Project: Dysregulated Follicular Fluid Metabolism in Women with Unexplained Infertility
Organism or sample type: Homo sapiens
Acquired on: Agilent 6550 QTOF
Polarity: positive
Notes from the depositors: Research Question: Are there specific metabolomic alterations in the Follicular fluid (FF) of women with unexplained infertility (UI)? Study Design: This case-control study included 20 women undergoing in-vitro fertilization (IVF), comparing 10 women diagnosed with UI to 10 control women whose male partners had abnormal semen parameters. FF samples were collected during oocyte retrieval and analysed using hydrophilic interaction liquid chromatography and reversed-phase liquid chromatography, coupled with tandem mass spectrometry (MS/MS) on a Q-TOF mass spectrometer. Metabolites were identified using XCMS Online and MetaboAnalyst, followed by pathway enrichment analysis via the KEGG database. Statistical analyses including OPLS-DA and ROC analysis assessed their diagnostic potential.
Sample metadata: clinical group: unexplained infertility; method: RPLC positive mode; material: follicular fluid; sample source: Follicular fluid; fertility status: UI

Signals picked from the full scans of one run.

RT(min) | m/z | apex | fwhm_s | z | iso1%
19.59 | 214.049 | 4.7e2 | 27 | - | -
19.59 | 221.150 | 3.9e2 | 28 | - | -
19.59 | 103.052 | 3.7e2 | 35 | - | -
19.59 | 259.111 | 3.4e2 | 49 | - | -
19.59 | 312.322 | 3.2e2 | 17 | - | -
19.63 | 150.054 | 6.6e2 | 149 | - | -
19.63 | 207.096 | 5.8e2 | 32 | - | -
19.63 | 250.056 | 4.2e2 | 20 | - | -
19.63 | 378.886 | 3.4e2 | 18 | - | -
19.65 | 215.086 | 9.5e2 | 38 | - | -
19.65 | 133.061 | 4.3e2 | 21 | - | -
19.69 | 161.054 | 1.0e3 | 24 | - | -
19.69 | 278.967 | 7.2e2 | 27 | - | -
19.69 | 159.067 | 5.9e2 | 13 | - | -
19.69 | 255.102 | 5.0e2 | 45 | - | -
19.69 | 231.052 | 4.6e2 | 21 | - | -
19.69 | 165.125 | 4.1e2 | 10 | - | -
19.69 | 170.990 | 4.0e2 | 39 | - | -
19.69 | 242.066 | 3.5e2 | 15 | - | -
19.75 | 201.070 | 9.8e2 | 57 | - | -
19.75 | 170.046 | 6.3e2 | 47 | - | -
19.75 | 259.081 | 4.8e2 | 36 | - | -
19.75 | 418.657 | 4.1e2 | 30 | - | -
19.75 | 284.930 | 3.9e2 | 33 | - | -
19.75 | 238.990 | 3.8e2 | 28 | - | -
19.75 | 160.093 | 3.6e2 | 17 | - | -
19.75 | 190.123 | 3.0e2 | 15 | - | -
19.79 | 227.074 | 6.7e2 | 19 | - | -
19.79 | 155.067 | 5.4e2 | 24 | - | -
19.79 | 199.043 | 5.4e2 | 25 | - | -
19.79 | 117.990 | 4.4e2 | 40 | - | -
19.79 | 362.696 | 3.8e2 | 63 | - | -
19.80 | 199.089 | 8.6e2 | 41 | - | -
19.80 | 185.027 | 7.0e2 | 74 | - | -
19.80 | 200.087 | 6.7e2 | 29 | - | -
19.80 | 149.033 | 5.4e2 | 13 | - | -
19.80 | 219.112 | 4.3e2 | 44 | - | -
19.80 | 132.042 | 3.4e2 | 26 | - | -
19.84 | 182.061 | 7.0e2 | 90 | - | -
19.84 | 170.020 | 6.3e2 | 48 | - | -
19.84 | 164.043 | 6.1e2 | 31 | - | -
19.84 | 213.072 | 4.1e2 | 15 | - | -
19.84 | 223.129 | 3.3e2 | 32 | - | -
19.84 | 326.912 | 2.7e2 | 24 | - | -
19.88 | 211.057 | 6.6e2 | 137 | - | -
19.88 | 165.016 | 6.4e2 | 78 | - | -
19.88 | 171.980 | 4.4e2 | 57 | - | -
19.88 | 366.367 | 3.9e2 | 23 | - | -
19.94 | 236.145 | 7.9e2 | 45 | - | -
19.94 | 134.058 | 4.5e2 | 14 | - | -
19.94 | 334.906 | 3.9e2 | 27 | - | -
19.94 | 296.254 | 3.4e2 | 21 | - | -
20.00 | 174.071 | 5.0e2 | 73 | - | -
20.00 | 255.104 | 4.8e2 | 45 | - | -
20.02 | 216.060 | 6.4e2 | 187 | - | -
20.02 | 245.099 | 5.3e2 | 24 | - | -
20.02 | 189.089 | 4.4e2 | 27 | - | -
20.02 | 215.019 | 4.2e2 | 65 | - | -
20.02 | 244.866 | 4.2e2 | 26 | - | -
20.02 | 169.120 | 4.0e2 | 16 | - | -
20.02 | 275.976 | 3.8e2 | 22 | - | -
20.02 | 484.628 | 3.2e2 | 16 | - | -
20.06 | 208.951 | 5.3e2 | 66 | - | -
20.06 | 207.058 | 4.2e2 | 23 | - | -
20.06 | 103.053 | 3.5e2 | 22 | - | -
20.06 | 301.963 | 3.3e2 | 66 | - | -
20.06 | 136.992 | 3.0e2 | 20 | - | -
20.12 | 188.065 | 6.9e2 | 52 | - | -
20.12 | 149.036 | 5.8e2 | 26 | - | -
20.12 | 300.827 | 4.4e2 | 34 | - | -
20.12 | 297.996 | 3.5e2 | 23 | - | -
20.12 | 247.136 | 2.6e2 | 23 | - | -
20.17 | 145.033 | 4.7e2 | 22 | - | -
20.17 | 271.055 | 4.0e2 | 20 | - | -
20.17 | 428.669 | 4.0e2 | 17 | - | -
20.17 | 102.126 | 3.6e2 | 24 | - | -
20.20 | 241.045 | 6.2e2 | 53 | - | -
20.20 | 131.995 | 4.2e2 | 18 | - | -
20.20 | 205.081 | 4.1e2 | 32 | - | -
20.20 | 132.118 | 3.7e2 | 35 | - | -
20.20 | 102.946 | 2.8e2 | 23 | - | -
20.24 | 114.062 | 1.2e3 | 66 | - | -
20.24 | 159.066 | 6.6e2 | 18 | - | -
20.24 | 240.082 | 6.4e2 | 96 | - | -
20.24 | 128.556 | 5.8e2 | 40 | - | -
20.24 | 131.012 | 5.7e2 | 28 | - | -
20.24 | 128.574 | 5.7e2 | 105 | - | -
20.24 | 166.084 | 4.6e2 | 59 | - | -
20.24 | 164.068 | 4.6e2 | 28 | - | -
20.24 | 149.997 | 4.5e2 | 34 | - | -
20.24 | 194.856 | 4.3e2 | 68 | - | -
20.24 | 117.953 | 4.0e2 | 32 | - | -
20.24 | 255.227 | 3.9e2 | 28 | - | -
20.24 | 221.150 | 3.5e2 | 81 | - | -
20.29 | 175.113 | 5.6e2 | 58 | - | -
20.29 | 195.097 | 5.5e2 | 40 | - | -
20.29 | 188.087 | 5.2e2 | 19 | - | -
20.29 | 156.099 | 5.1e2 | 122 | - | -
20.29 | 211.128 | 4.5e2 | 46 | - | -
20.29 | 256.044 | 4.3e2 | 30 | - | -
20.29 | 101.032 | 4.1e2 | 56 | - | -
20.29 | 160.092 | 4.1e2 | 27 | - | -
20.29 | 278.965 | 4.0e2 | 18 | - | -
20.29 | 478.612 | 3.3e2 | 31 | - | -
20.33 | 134.058 | 6.1e2 | 41 | - | -
20.33 | 145.099 | 5.6e2 | 185 | - | -
20.33 | 166.048 | 4.9e2 | 79 | - | -
20.33 | 521.504 | 4.5e2 | 71 | - | -
20.33 | 161.094 | 3.7e2 | 23 | - | -
20.33 | 263.233 | 3.7e2 | 49 | - | -
20.38 | 114.053 | 7.6e2 | 36 | - | -
20.38 | 178.992 | 4.9e2 | 37 | - | -
20.38 | 117.989 | 4.3e2 | 21 | - | -
20.38 | 178.105 | 4.2e2 | 53 | - | -
20.38 | 286.930 | 3.6e2 | 23 | - | -
20.38 | 251.197 | 3.5e2 | 29 | - | -
20.38 | 225.108 | 3.3e2 | 30 | - | -
20.38 | 189.123 | 3.1e2 | 38 | - | -
20.38 | 360.863 | 2.9e2 | 43 | - | -
20.42 | 131.050 | 3.9e2 | 13 | - | -
20.42 | 197.115 | 3.7e2 | 26 | - | -
20.47 | 189.018 | 9.9e2 | 64 | - | -
20.47 | 424.673 | 5.6e2 | 180 | - | -
20.47 | 237.063 | 5.5e2 | 33 | - | -
20.47 | 362.859 | 4.2e2 | 45 | - | -
20.47 | 250.056 | 4.2e2 | 28 | - | -
20.47 | 235.092 | 3.8e2 | 26 | - | -
20.47 | 160.002 | 3.5e2 | 32 | - | -
20.47 | 237.181 | 3.1e2 | 42 | - | -
20.51 | 275.005 | 6.3e2 | 18 | - | -
20.51 | 267.079 | 5.5e2 | 32 | - | -
20.51 | 163.109 | 5.4e2 | 34 | - | -
20.51 | 101.024 | 4.8e2 | 28 | - | -
20.51 | 236.066 | 4.1e2 | 32 | - | -
20.51 | 259.112 | 3.7e2 | 18 | - | -
20.55 | 161.054 | 9.2e2 | 32 | - | -
20.55 | 126.054 | 8.1e2 | 114 | - | -
20.55 | 159.063 | 6.0e2 | 13 | - | -
20.55 | 131.983 | 4.6e2 | 48 | - | -
20.55 | 198.119 | 4.3e2 | 33 | - | -
20.55 | 482.630 | 4.0e2 | 22 | - | -
20.55 | 312.321 | 4.0e2 | 61 | - | -
20.55 | 142.083 | 3.9e2 | 51 | - | -
20.55 | 142.561 | 3.5e2 | 33 | - | -
20.55 | 542.586 | 2.9e2 | 19 | - | -
20.59 | 253.011 | 7.4e2 | 134 | - | -
20.59 | 199.089 | 6.8e2 | 24 | - | -
20.59 | 242.067 | 4.9e2 | 18 | - | -
20.59 | 219.021 | 4.6e2 | 78 | - | -
20.64 | 189.066 | 6.4e2 | 32 | - | -
20.64 | 238.097 | 5.6e2 | 72 | - | -
20.64 | 201.098 | 5.2e2 | 32 | - | -
20.64 | 312.769 | 4.3e2 | 27 | - | -
20.64 | 190.122 | 3.9e2 | 29 | - | -
20.64 | 314.770 | 3.0e2 | 17 | - | -
20.64 | 249.144 | 2.8e2 | 21 | - | -
20.68 | 156.976 | 7.5e2 | 32 | - | -
20.68 | 141.036 | 6.7e2 | 42 | - | -
20.68 | 231.082 | 5.3e2 | 107 | - | -
20.68 | 207.059 | 5.0e2 | 18 | - | -
20.68 | 170.051 | 3.9e2 | 22 | - | -
20.68 | 235.128 | 3.9e2 | 31 | - | -
20.68 | 368.383 | 3.6e2 | 29 | - | -
20.68 | 218.100 | 3.1e2 | 42 | - | -
20.69 | 187.001 | 8.5e2 | 28 | - | -
20.69 | 170.046 | 7.1e2 | 30 | - | -
20.69 | 214.013 | 4.9e2 | 35 | - | -
20.69 | 223.128 | 4.7e2 | 24 | - | -
20.69 | 182.077 | 4.7e2 | 21 | - | -
20.69 | 510.830 | 3.6e2 | 35 | - | -
20.69 | 269.207 | 2.6e2 | 17 | - | -
20.73 | 135.965 | 4.6e2 | 29 | - | -
20.73 | 216.024 | 3.4e2 | 15 | - | -
20.73 | 300.827 | 3.3e2 | 24 | - | -
20.73 | 136.019 | 2.9e2 | 19 | - | -
20.78 | 188.065 | 8.2e2 | 30 | - | -
20.78 | 227.072 | 6.5e2 | 54 | - | -
20.78 | 122.095 | 4.9e2 | 75 | - | -
20.78 | 103.954 | 4.8e2 | 67 | - | -
20.78 | 170.020 | 4.3e2 | 32 | - | -
20.78 | 165.124 | 4.2e2 | 39 | - | -
20.78 | 214.048 | 3.7e2 | 54 | - | -
20.78 | 236.144 | 2.8e2 | 17 | - | -
20.78 | 139.961 | 2.7e2 | 19 | - | -
20.83 | 120.086 | 1.1e3 | 15 | - | -
20.83 | 663.445 | 4.5e2 | 32 | - | -
20.83 | 160.015 | 4.2e2 | 23 | - | -
20.83 | 145.033 | 4.1e2 | 29 | - | -
20.83 | 418.656 | 4.1e2 | 30 | - | -
20.83 | 204.885 | 3.7e2 | 31 | - | -
20.83 | 147.981 | 3.6e2 | 55 | - | -
20.83 | 339.341 | 3.5e2 | 12 | - | -
20.83 | 243.080 | 3.4e2 | 30 | - | -
20.83 | 320.892 | 3.2e2 | 20 | - | -
20.83 | 275.976 | 3.1e2 | 17 | - | -
20.83 | 352.954 | 3.1e2 | 33 | - | -
20.87 | 239.027 | 7.8e2 | 50 | - | -
20.87 | 149.033 | 5.2e2 | 27 | - | -
20.87 | 259.079 | 5.1e2 | 57 | - | -
20.87 | 211.130 | 4.3e2 | 14 | - | -
